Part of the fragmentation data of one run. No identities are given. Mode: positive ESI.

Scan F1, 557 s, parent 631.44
631.44 100
106.16 34
419.10 32
558.75 29
527.05 28
628.48 27
364.79 26
352.36 26
474.25 25
510.77 25
554.77 25
631.34 25
450.69 25
507.31 23

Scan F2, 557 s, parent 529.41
529.40 100
177.12 32
152.15 31
377.13 30
380.79 30
141.09 26
420.41 25
506.81 25
498.49 24
277.93 22
357.16 21
508.22 21
514.98 21
370.87 20

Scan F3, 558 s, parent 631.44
631.44 100
521.25 33
315.89 28
516.82 26
548.76 26
589.75 25
185.14 24
158.96 24
475.21 20
565.23 20
574.36 20
519.79 19
628.91 19
485.77 19

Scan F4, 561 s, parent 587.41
587.41 100
366.45 47
458.74 47
511.34 46
284.88 44
302.19 44
584.36 44
213.12 43
587.54 43
539.69 42
545.19 41
255.08 40
484.81 40
493.89 40

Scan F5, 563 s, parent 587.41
587.41 100
587.54 51
403.52 26
434.83 22
503.82 22
563.56 19
584.38 19
440.81 18
310.32 17
430.84 17
481.79 17
585.41 17
320.90 16
421.14 15

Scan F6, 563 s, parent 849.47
849.47 100
274.17 49
375.21 46
791.08 41
770.82 40
525.24 39
595.40 39
805.99 39
363.18 37
567.52 37
660.19 37
345.17 36
404.21 36
558.78 35

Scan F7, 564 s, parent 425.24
337.22 100
337.72 33
381.21 18
360.85 17
191.10 15
172.09 15
213.11 15
360.24 15
382.20 14
234.97 13
182.10 13
228.12 13
315.21 13
338.21 13

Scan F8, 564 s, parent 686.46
686.46 100
595.59 35
574.81 32
432.18 31
544.73 31
290.08 31
445.28 31
506.78 31
554.74 29
575.73 29
649.91 29
684.59 29
686.51 28
624.95 28

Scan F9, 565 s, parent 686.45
686.45 100
684.65 60
686.81 45
557.13 40
686.63 40
532.30 39
683.48 39
354.10 39
538.74 39
373.20 36
333.15 35
518.78 35
595.84 35
683.93 35

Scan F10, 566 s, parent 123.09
102.04 100
107.08 100
106.07 89
123.10 59

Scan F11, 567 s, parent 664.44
664.44 100
662.48 20
354.86 19
562.73 18
372.18 17
661.45 17
307.26 16
520.08 16
627.70 16
227.13 16
628.80 16
570.80 15
617.11 15
295.09 15

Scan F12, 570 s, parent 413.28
300.89 100
413.16 66
363.17 60
127.01 57
352.61 55
411.33 53
345.03 52
328.70 51
413.28 48
359.59 45
362.28 42
374.17 41
368.87 38
320.85 35

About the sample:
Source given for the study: Montastraea annularis
Mass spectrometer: maXis
Study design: Microbial isolates associated with the coral Montastraea annularis were profiled by mass spectrometry for molecular networking. The runs include isolate extracts, a media blank and a solvent blank.
Method: maXis
Study: M annularis microbial community isolates
Tags: proteomics
Accession: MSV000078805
